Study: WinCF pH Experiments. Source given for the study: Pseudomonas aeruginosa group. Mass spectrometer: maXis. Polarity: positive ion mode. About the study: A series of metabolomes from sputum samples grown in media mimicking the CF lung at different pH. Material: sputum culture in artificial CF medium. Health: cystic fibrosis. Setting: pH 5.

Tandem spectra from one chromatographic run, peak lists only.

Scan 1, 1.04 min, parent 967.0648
922.0038 100
923.0184 44
908.7244 21
924.0246 19
290.9014 16
922.4501 15
923.1264 15
922.1724 14
840.9762 14
404.8591 14
809.0217 14
610.1633 12
724.6254 12
178.0256 12
265.0817 12
802.0203 11
857.9627 11
922.8788 11
773.2300 11
832.6384 11
485.0008 10
689.9799 10
279.0898 10
188.0696 10
920.6217 10
631.8743 9
921.7740 9
442.2998 8

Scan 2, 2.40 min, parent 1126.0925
205.0977 100
188.0721 29
922.0193 25
189.0760 16
923.0048 12
864.1341 10
118.0724 9
146.0698 9
140.0713 8
190.0704 8
206.1041 8
887.7722 8
828.8458 8
761.8526 8
1034.6356 8
246.1265 8
661.4382 8
803.8624 8
516.7475 7
144.0754 7
159.0326 7
814.8218 7
873.5029 7
564.1678 7
1052.7643 7
314.2118 7
846.8145 7
188.1541 6

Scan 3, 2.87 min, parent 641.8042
557.2538 100
556.7531 89
471.7169 78
472.2159 62
171.0754 36
557.7614 24
500.7193 23
268.1247 23
143.1146 22
499.5679 18
468.0479 17
618.3560 17
343.1760 16
472.7126 16
617.8124 16
138.0833 16
284.1633 15
101.0686 15
136.0655 15
380.2121 15
143.0821 14
276.1255 14
539.1489 14
558.2610 14
567.2844 13
127.0876 13
443.1989 13
323.0716 13

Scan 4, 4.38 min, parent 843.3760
843.3688 100
303.1486 96
839.4100 89
521.9031 78
566.7208 69
746.3672 69
130.0676 66
743.1450 66
146.1660 63
338.2343 63
605.1611 63
147.1024 62
480.9867 59
566.9858 59
306.2123 57
510.0506 57
614.9510 56
237.1021 55
300.1278 55
753.9731 54
344.1826 51
349.2311 51
596.0078 51
636.1445 51
782.9843 51
806.0401 51
833.0812 51
437.0901 49

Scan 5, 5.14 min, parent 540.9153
379.0339 100
381.0289 97
352.9507 80
540.9136 72
354.9476 50
210.0648 35
200.9548 31
353.9507 29
382.0321 28
380.0374 28
152.9992 26
538.9155 24
444.9298 21
355.9465 17
356.9365 17
353.9160 16
272.9902 16
226.0675 15
299.1085 15
299.2021 15
129.1013 15
254.1213 15
217.0759 14
509.0005 14
379.0992 13
445.9331 13
381.0976 13
211.0726 12

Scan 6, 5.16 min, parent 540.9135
379.0320 100
381.0313 100
352.9480 75
354.9460 68
538.9151 37
540.9127 37
210.0682 36
152.9984 34
380.0340 28
200.9539 20
382.0342 20
202.9526 19
355.9439 17
274.0274 13
353.9544 13
444.9255 12
382.0818 10
211.0737 10
356.9423 10
440.9508 8
211.0990 7
460.9325 7
446.9215 7
138.8506 7
459.9405 7
288.0641 6
272.1217 6
526.6590 6

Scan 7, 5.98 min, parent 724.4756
437.1945 100
438.1985 33
439.2054 20
133.1003 15
498.2812 15
419.2930 15
272.9871 14
364.2899 14
488.2553 14
667.3262 13
339.2844 13
227.2078 13
339.2478 13
435.9316 13
611.2450 13
177.1120 12
639.9305 12
255.1651 12
279.2596 12
336.1574 12
440.9095 12
164.9299 11
271.2787 11
415.1718 11
453.1699 11
486.8683 11
442.0247 10
458.3717 10

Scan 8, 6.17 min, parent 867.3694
453.1655 100
454.1704 31
455.1668 16
437.1957 8
593.3317 3
605.5488 3
428.0895 3
249.0451 3
416.2292 3
394.1639 3
456.1693 3
805.3288 3
453.2724 3
146.9577 2
184.0703 2
511.1194 2
119.0855 2
451.4226 2
454.2638 2
474.6816 2
833.4078 2
271.1573 2
445.7978 2
136.0750 2
436.2218 2
456.2416 2
775.1996 2
431.2375 2

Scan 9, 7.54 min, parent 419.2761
419.2766 100
135.0774 15
171.0647 11
333.1698 11
93.0643 11
319.2140 10
389.2031 10
62.0270 9
199.1740 9
264.2720 9
149.0206 8
216.9206 8
219.1720 8
378.8107 8
118.0660 8
249.0577 8
107.0480 8
169.0990 8
149.0592 7
277.1772 7
293.1358 7
121.0961 7
241.1255 7
255.1331 7
375.2905 7
417.1990 7
132.0610 7
126.0010 7

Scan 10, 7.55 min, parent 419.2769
419.2768 100
321.1525 11
127.0406 9
118.0872 9
137.1646 9
149.1296 8
146.9818 8
104.1210 8
121.0610 8
184.0727 8
373.3252 8
239.1110 8
315.8136 8
99.0288 8
291.2441 8
126.0076 8
162.1057 8
199.0926 8
240.0833 7
140.0737 7
132.1067 7
138.1021 7
171.0652 7
273.2200 7
137.0668 7
198.1233 7
237.1845 7
313.2612 7

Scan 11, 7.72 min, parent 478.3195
478.3187 100
475.2970 20
149.0235 17
349.1939 15
350.3538 15
109.1001 14
151.1098 13
463.3344 13
184.0696 13
165.1111 13
257.0801 12
124.0628 12
142.0664 12
195.1771 12
458.3928 12
84.0799 12
341.2935 12
96.0741 12
147.0928 12
241.0176 12
295.1244 12
391.2098 12
394.2233 12
475.3427 12
423.2969 11
469.1502 11
139.0780 11
178.0685 11

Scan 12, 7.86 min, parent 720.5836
184.0732 100
577.5198 20
185.0792 16
578.5194 14
186.0724 7
424.2935 7
421.2356 6
720.5911 6
183.8977 5
321.2386 5
391.2753 5
309.1235 5
350.2678 5
425.2563 4
408.2943 4
335.2538 4
360.3055 4
467.2273 4
219.1072 4
380.3055 4
466.2224 4
135.1259 4
139.1154 4
421.2703 4
467.1887 4
185.1023 4
311.3117 4
341.2898 4

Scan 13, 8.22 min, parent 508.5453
508.5426 100
256.2696 19
369.3360 16
451.3385 15
213.1110 14
184.0770 13
275.1654 11
321.2452 11
86.0987 10
336.1826 10
257.2636 9
195.1242 9
202.1221 9
237.0866 9
461.2698 9
144.0707 9
123.1169 8
164.0782 8
488.7030 8
397.2640 8
219.0661 8
253.2158 8
288.2834 8
107.0583 8
403.3170 8
467.2876 8
103.0367 8
105.1010 8

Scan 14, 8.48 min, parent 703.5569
184.0729 100
339.2885 54
340.2924 15
95.0829 13
351.2563 12
364.2636 11
561.5257 11
347.2528 10
337.2749 10
562.5249 9
564.5016 9
155.0101 8
378.2954 8
421.3047 8
349.2715 8
605.5486 8
405.2636 7
373.2191 7
377.2668 7
151.1464 7
363.1107 7
379.2815 6
252.1478 6
483.9381 6
244.8967 6
270.0097 6
308.2261 6
375.2483 6

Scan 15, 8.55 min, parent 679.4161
679.4200 100
351.2497 33
321.2349 25
322.2464 18
379.2807 17
138.0624 16
323.2217 16
135.1166 15
264.2713 15
405.3013 15
310.3234 15
349.2656 14
198.0478 13
267.1231 13
278.2769 13
410.2527 12
472.2549 12
354.1701 12
168.0999 12
186.0822 12
305.2411 12
184.0734 11
205.0945 11
123.0551 11
275.1554 11
352.2661 11
151.0828 11
348.8557 11

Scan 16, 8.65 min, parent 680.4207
680.4222 100
184.0714 60
379.2783 40
381.2790 28
321.2397 26
322.2387 16
677.4330 16
327.1952 15
678.4059 14
380.2589 13
179.1326 13
380.2885 13
413.2537 13
85.1037 13
377.3052 13
339.2437 12
677.5466 12
298.1420 12
405.2354 12
240.1941 12
230.1443 12
669.2216 12
677.3933 12
399.2873 11
89.1089 11
126.0522 11
405.2976 11
140.0689 11

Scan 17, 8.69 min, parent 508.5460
508.5458 100
256.2617 14
197.0794 9
179.0726 8
492.5440 7
270.3136 7
286.3032 7
451.3419 6
220.1296 6
165.1162 5
489.3539 5
345.2222 5
97.0997 5
505.3500 5
224.0904 5
345.0608 5
304.2640 5
463.3314 5
184.0735 4
224.0576 4
339.1781 4
254.2894 4
256.3030 4
219.1750 4
336.3596 4
120.0833 4
506.5693 4
186.1854 4

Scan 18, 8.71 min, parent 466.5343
466.5338 100
140.0704 9
132.1091 8
225.0854 7
322.1439 7
171.1396 7
184.0749 7
95.0849 7
242.2861 7
286.3059 6
292.2970 6
197.0813 6
86.1043 6
171.1162 6
208.9387 6
284.1305 6
285.1836 6
270.3104 6
284.2947 6
351.1804 6
408.3510 6
192.1343 6
244.8440 6
403.0978 6
165.0550 5
455.5120 5
464.9105 5
93.0682 5

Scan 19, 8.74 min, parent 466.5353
466.5355 100
195.1245 12
184.0731 11
239.1481 9
242.2828 9
362.2667 8
151.1440 8
369.3037 7
133.0956 7
135.0682 7
116.9907 7
204.1081 7
269.3112 7
125.1301 7
164.1521 7
258.2767 7
377.3770 7
149.0933 6
125.0813 6
171.1161 6
183.0578 6
158.0992 6
393.3162 6
287.1238 6
304.1289 6
439.4081 6
257.0770 6
301.1791 6

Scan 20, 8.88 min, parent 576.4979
576.5023 100
299.3102 60
298.3146 57
219.1757 46
184.0690 22
305.8264 20
315.1889 18
88.0184 17
521.4536 17
127.1528 16
273.1217 16
254.1436 15
321.2097 14
225.1355 14
316.3085 14
214.9899 13
316.3161 13
531.3181 13
162.0349 13
277.2204 13
295.1508 13
527.0381 13
219.0845 13
227.1328 13
307.1871 13
380.3213 13
267.1170 12
305.2120 12

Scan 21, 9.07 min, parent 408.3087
184.0731 100
119.0878 66
121.0998 65
250.1763 60
264.2622 52
81.0689 51
139.1121 50
148.1119 47
405.3118 44
209.1024 44
77.0360 43
185.0804 43
116.0573 43
351.1767 41
194.1177 40
237.1297 40
266.7858 40
118.0682 39
158.0667 39
96.0917 39
125.0612 38
144.9909 37
176.1078 37
150.1851 36
104.1069 35
166.0909 35
187.0734 35
189.1700 34

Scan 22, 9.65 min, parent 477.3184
477.3191 100
153.0515 43
171.0665 39
265.1785 38
193.1604 37
165.1288 36
111.0835 33
421.2403 31
125.0699 30
135.0408 30
417.3694 30
126.0701 30
145.1295 30
257.3126 29
418.3161 29
97.0370 28
121.0129 28
124.0804 28
195.1436 28
159.0775 27
175.1096 27
179.1866 27
474.4140 27
371.0970 27
124.9988 26
147.1191 26
226.7792 26
238.2081 26

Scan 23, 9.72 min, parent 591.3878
591.3882 100
184.0726 42
479.2641 40
104.1085 40
101.0728 18
264.2682 18
461.2457 18
589.4115 18
552.3376 16
118.0941 15
236.0716 15
121.0647 15
229.1233 15
212.1285 15
300.1656 15
335.2205 15
209.0794 14
246.2457 14
588.2900 14
212.0880 14
551.3477 13
349.1332 13
330.3260 13
284.2871 13
263.1423 12
165.1136 12
191.1381 12
252.1921 12

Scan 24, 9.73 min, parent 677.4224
677.4244 100
184.0725 30
505.2657 26
319.2212 21
674.6653 21
675.5845 19
617.4002 19
292.3008 19
188.0752 19
335.2140 17
265.2813 17
585.4801 17
547.2908 16
675.4831 16
209.1944 15
185.9386 15
565.3011 15
258.2798 15
293.2322 15
109.1063 14
50.9330 14
674.5205 14
675.3036 14
644.6606 14
673.3267 14
498.3564 13
369.2119 13
433.1509 13

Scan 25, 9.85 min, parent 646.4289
646.4301 100
586.4061 34
278.1405 28
534.3037 26
282.2735 25
283.1134 22
280.1594 22
603.4549 21
644.4057 21
264.2636 20
206.0920 19
322.1689 19
151.0363 19
325.1974 19
526.4808 18
139.1482 17
194.1257 17
203.0697 17
369.3948 17
124.9988 17
157.0858 16
471.4774 16
474.2872 16
526.3895 16
223.0987 16
309.2910 16
388.2818 16
295.2162 15

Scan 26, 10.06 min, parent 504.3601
256.2636 100
347.1744 88
460.3952 85
233.1506 72
501.3795 65
235.1624 61
207.1809 60
219.1367 59
270.3234 57
289.1482 51
327.3701 51
501.3356 51
259.2071 50
163.1121 48
85.1001 47
107.0851 47
457.2486 47
102.0885 46
466.5009 46
91.0541 43
325.1835 43
375.1939 42
377.2803 42
82.8794 42
121.0655 41
501.5140 41
111.0542 40
240.2744 40

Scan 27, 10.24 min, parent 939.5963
939.5945 100
472.2376 21
527.3011 21
415.1749 17
471.2369 17
581.2380 15
528.3013 14
582.2478 11
693.3654 10
184.0703 10
750.4364 9
876.9318 8
157.1084 8
402.1921 8
638.4073 7
292.2390 7
622.6447 7
113.0658 7
676.4056 7
733.4157 6
923.4955 6
936.6594 6
267.2209 6
444.1876 6
528.0103 6
428.2088 6
529.3540 6
222.1780 6

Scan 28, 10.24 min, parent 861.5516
471.2368 100
527.3029 59
415.1747 58
184.0745 47
675.6428 19
416.1827 19
675.3623 18
581.2346 18
563.2205 18
637.3027 18
858.5451 17
471.2979 17
731.4214 17
133.0841 16
185.0760 15
619.2844 15
472.2420 14
527.3619 14
582.2474 13
381.1572 12
638.2961 11
184.1134 11
219.1896 11
858.8577 11
577.5168 11
603.5380 11
620.2884 11
310.2604 10

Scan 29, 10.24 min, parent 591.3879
591.3896 100
479.2633 33
589.4717 31
124.0871 29
229.0700 28
481.2744 28
167.0797 23
213.0753 20
227.2016 19
195.0657 18
264.2671 16
177.1145 15
310.3067 15
214.0819 14
125.9207 14
545.4357 13
543.4100 13
104.1089 13
133.0864 12
479.3835 12
175.0439 12
159.1154 11
318.1672 11
502.2689 11
480.1716 11
233.1881 11
374.3592 11
483.2342 11

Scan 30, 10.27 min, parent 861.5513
471.2356 100
415.1762 88
581.2310 76
184.0743 74
527.2992 68
619.2873 49
283.9952 44
861.5464 41
416.1714 36
760.5777 34
563.2254 34
472.2473 34
637.3040 31
268.0059 30
675.3511 30
583.3558 26
133.0819 25
638.3104 25
583.2418 23
192.1343 22
582.2410 22
733.4446 22
227.2018 21
496.5565 21
156.1854 21
755.5897 21
125.0901 20
247.2010 20

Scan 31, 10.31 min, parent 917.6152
527.2995 100
581.2381 87
471.2387 69
637.2976 68
693.3630 59
415.1792 44
582.2419 35
675.3531 34
731.4072 28
259.1690 27
619.2938 25
528.3060 21
472.2409 21
749.4220 21
638.3049 21
563.2227 20
694.3713 20
473.2440 19
639.3019 16
529.3149 16
416.1832 15
677.3522 15
641.4249 13
787.4811 13
583.3582 13
260.1651 11
620.2939 11
471.1373 9

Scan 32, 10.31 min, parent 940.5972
940.5982 100
751.4395 24
473.2625 20
565.2361 19
103.1257 18
937.5720 18
133.0888 18
563.2294 17
638.3124 17
605.4498 16
95.0849 16
761.6013 16
292.2222 15
530.3062 15
936.6636 14
190.1117 14
302.1838 14
622.6403 14
938.2884 14
803.3281 14
677.3607 13
721.4943 13
640.4284 13
179.1841 13
528.1980 13
583.2360 12
732.4223 12
936.8093 12

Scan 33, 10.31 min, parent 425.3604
425.3613 100
324.3228 32
423.1367 22
149.0958 21
298.3089 20
92.0642 19
423.3724 19
109.0980 18
111.1171 17
242.2444 17
408.4836 17
172.1735 17
160.0422 16
120.0855 16
123.1178 16
86.0969 16
95.0849 16
125.1301 16
186.1366 15
323.3438 15
423.4223 15
317.1613 14
182.0533 14
303.2525 14
380.3563 14
124.0828 14
245.2765 14
93.0721 14

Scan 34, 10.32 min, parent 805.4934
184.0735 100
185.0781 11
523.6121 5
662.6215 5
264.2624 4
661.6103 4
467.5329 4
120.0376 4
112.1273 4
153.1128 4
803.6628 4
802.5554 4
311.3000 3
217.1610 3
749.5016 3
351.1171 3
380.3214 3
406.3130 3
525.2964 3
527.2899 3
255.2381 3
391.2571 3
93.8985 3
176.1636 3
510.2932 3
266.2471 3
265.2685 3
361.2694 3

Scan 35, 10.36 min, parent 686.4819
251.0899 100
269.1033 71
325.1641 40
233.0806 28
252.0959 26
308.1489 22
270.1090 20
205.0869 20
253.1004 19
206.0921 17
326.1576 15
628.4675 14
101.0686 12
383.2335 12
321.2055 11
177.0905 11
177.1196 10
683.4369 10
275.2029 10
385.2012 10
484.4316 10
225.1304 10
290.1430 10
683.5082 10
290.1796 9
294.2708 9
627.4495 9
187.0752 9

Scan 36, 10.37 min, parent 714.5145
184.0731 100
577.5164 96
307.0798 28
339.2867 28
97.0996 20
95.0867 19
225.0800 18
308.1511 18
480.3365 15
337.2739 15
338.2772 14
308.2950 14
86.0947 12
712.6142 12
246.1313 11
107.0828 11
251.1000 11
381.1497 10
525.7966 10
252.0938 10
394.2936 10
571.1197 10
289.1241 10
319.2207 10
479.3350 10
516.5212 10
118.0837 10
392.3265 10

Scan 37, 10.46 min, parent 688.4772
688.4752 100
251.0911 68
269.1004 62
325.1624 27
205.0836 22
686.4641 22
631.4077 22
308.1526 16
184.0699 15
628.4537 14
177.0907 14
519.2939 13
311.1679 13
580.3125 12
252.0919 11
225.0733 11
233.0752 10
686.5419 10
215.0685 10
459.2802 10
626.4368 9
686.6547 9
97.1036 9
229.1985 9
403.2092 9
584.6577 9
216.1433 9
234.0935 9

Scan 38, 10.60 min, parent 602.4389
602.4377 100
225.0725 61
599.6375 31
600.4324 27
311.2998 22
101.0767 18
207.0668 18
120.0853 18
108.9090 17
86.0938 16
557.4575 16
291.1910 15
482.5443 15
546.3780 14
325.2476 14
118.0875 14
312.2896 14
494.5733 14
254.9519 13
165.0904 13
411.3443 13
266.1721 13
599.5277 13
350.2678 13
600.6110 13
133.0702 13
488.3115 13
152.0837 12

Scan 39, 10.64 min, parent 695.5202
320.1493 100
302.1383 24
284.1282 22
274.1456 20
184.0726 19
376.2097 16
321.1526 14
275.1440 14
247.1512 13
338.1658 12
292.1564 10
693.6183 10
135.1190 9
394.2155 9
86.0969 9
182.0800 8
228.1367 8
377.2375 8
395.2276 8
346.2026 8
374.1746 8
460.4548 8
129.1035 8
310.3095 8
468.5044 8
267.1136 8
257.1342 8
172.0925 7

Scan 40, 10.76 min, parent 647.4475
647.4474 100
264.2668 92
353.3517 14
645.5258 14
282.2773 13
587.5397 12
252.2697 12
633.6317 11
406.1959 11
535.3240 10
363.1670 10
206.0862 9
234.1662 9
235.0553 9
152.9969 9
265.2290 9
632.6326 8
311.3218 8
409.3991 8
629.5275 8
546.3684 8
470.8127 7
627.5619 7
644.5464 7
204.0935 7
382.3773 7
384.3862 7
612.5991 7

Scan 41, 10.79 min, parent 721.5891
184.0736 100
577.5165 15
265.2668 14
264.2688 10
578.5187 8
551.3286 7
719.4684 6
519.4980 6
681.4658 6
663.4575 6
721.5898 5
579.5289 5
99.1197 5
185.0744 5
247.2507 4
679.5294 4
718.8172 4
520.4972 4
97.1231 4
719.8035 4
576.4625 4
184.1134 4
111.1159 4
121.1028 4
186.0767 4
607.3721 4
580.5434 4
523.5022 3

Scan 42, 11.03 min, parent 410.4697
410.4682 100
408.3239 38
107.0863 33
109.1040 33
184.0710 33
242.2851 30
113.0762 25
319.3343 22
124.0936 22
184.2103 22
294.2435 21
151.1026 20
274.2293 20
312.3230 20
179.1039 19
289.2896 19
367.2810 19
179.1315 18
184.0997 18
163.1626 18
365.3347 18
98.0932 17
214.2498 17
121.0981 16
267.1035 16
125.0076 16
85.0981 16
93.0661 16

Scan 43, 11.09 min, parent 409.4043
214.2525 100
95.0837 85
86.1006 50
123.1126 46
97.1017 43
123.0795 42
255.1396 42
350.3502 42
158.1892 41
283.2600 41
149.1311 40
228.2487 40
294.2714 39
273.2630 39
281.1096 39
361.2384 37
184.0761 37
219.1751 37
305.3191 37
111.0457 36
131.1626 35
225.2286 35
211.1338 34
270.3137 34
327.1509 34
279.2264 34
243.1765 33
109.1022 32

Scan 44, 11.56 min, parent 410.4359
124.0886 100
119.0855 94
184.0724 80
252.2706 67
172.1134 58
193.1207 57
270.2808 57
214.2561 57
168.0975 56
147.1216 55
125.0895 53
96.0896 52
284.2930 52
377.3536 50
284.2242 49
189.1125 48
163.1476 47
282.9053 46
393.4263 45
189.8458 44
264.2592 44
272.9442 44
381.3491 44
109.0627 43
115.0828 43
304.2154 43
365.1742 43
98.0973 42

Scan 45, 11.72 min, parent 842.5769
842.5746 100
184.0734 33
644.6240 21
661.6277 15
782.5419 15
394.1599 13
346.1715 12
264.2946 12
423.3237 11
480.3460 11
252.2708 11
300.1551 11
318.1778 11
367.1786 11
477.2966 10
306.1599 10
277.1407 10
124.0827 10
783.3397 10
824.6736 10
839.6776 10
101.0707 9
328.1436 9
840.5290 9
265.2876 9
308.3027 9
567.6009 9
655.5696 9

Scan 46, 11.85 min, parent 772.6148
184.0724 100
185.0749 14
225.0724 12
772.6198 8
243.0904 6
132.0996 6
732.4894 6
120.9691 5
770.5977 5
355.2105 5
289.1883 4
114.0273 4
195.0036 4
389.4144 4
185.1017 4
208.0742 4
208.1300 4
461.3631 4
308.2465 4
467.3273 4
731.5085 4
125.0098 3
85.0779 3
412.3809 3
525.8057 3
207.0602 3
367.3459 3
411.2473 3

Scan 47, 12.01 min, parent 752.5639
320.1489 100
361.2734 82
184.0735 44
338.1609 37
321.1534 29
293.1588 23
613.5547 23
185.1311 19
274.1429 18
392.2945 17
339.2841 17
363.2882 16
294.3126 16
696.5102 16
292.1591 16
614.5628 16
119.0922 15
584.4040 15
93.0739 15
310.1594 15
103.8800 14
382.1769 14
611.5361 14
85.0653 14
60.0162 14
85.0800 14
247.1456 14
157.1808 13

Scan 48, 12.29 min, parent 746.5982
184.0737 100
605.5446 19
603.5255 12
604.5364 9
124.9991 9
185.0749 8
264.2661 8
746.6086 8
153.1351 8
607.5576 7
186.0842 7
606.5614 6
104.1071 6
145.1060 6
137.1533 5
379.3571 5
743.5791 5
133.9020 5
424.4214 5
382.2237 5
265.2490 5
112.0853 5
137.1323 5
183.8334 5
267.2752 5
727.6002 5
337.2730 5
131.0808 4

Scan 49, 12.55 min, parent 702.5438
339.2887 100
340.2894 33
645.3632 29
266.2775 27
265.2537 25
643.6038 22
279.2691 21
280.2711 21
439.3033 20
641.5490 20
355.0731 20
83.0169 19
364.2552 18
101.0727 17
462.2946 16
191.1818 15
219.0953 15
525.8880 15
561.5283 14
562.5223 14
605.5534 14
107.0829 14
313.2787 14
165.1569 14
184.0737 14
127.1504 14
356.0842 14
398.3421 14

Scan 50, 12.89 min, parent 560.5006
560.4985 100
558.5586 17
557.5823 12
342.1865 10
185.0857 10
480.9255 9
315.2241 9
121.0633 9
341.1761 9
557.4827 8
215.1093 8
291.2205 8
123.0420 8
247.1572 8
149.0253 8
195.1881 8
259.1334 8
464.4987 8
513.4770 8
163.1453 7
110.0635 7
345.0939 7
529.5244 7
533.6021 7
453.3717 7
289.2901 7
540.5166 7
286.2048 7

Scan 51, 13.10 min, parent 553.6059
508.5431 100
550.6231 61
282.3165 57
509.5468 43
551.6340 41
254.2838 40
95.0809 20
510.5535 20
551.5920 19
408.4468 17
227.2584 16
464.5226 14
271.9236 13
551.7113 13
253.2093 12
266.2824 12
191.1791 12
352.1902 12
109.0979 11
255.2850 11
521.5847 11
542.1628 11
128.8461 11
130.1604 11
268.2615 11
296.3271 11
424.4408 11
492.5492 11
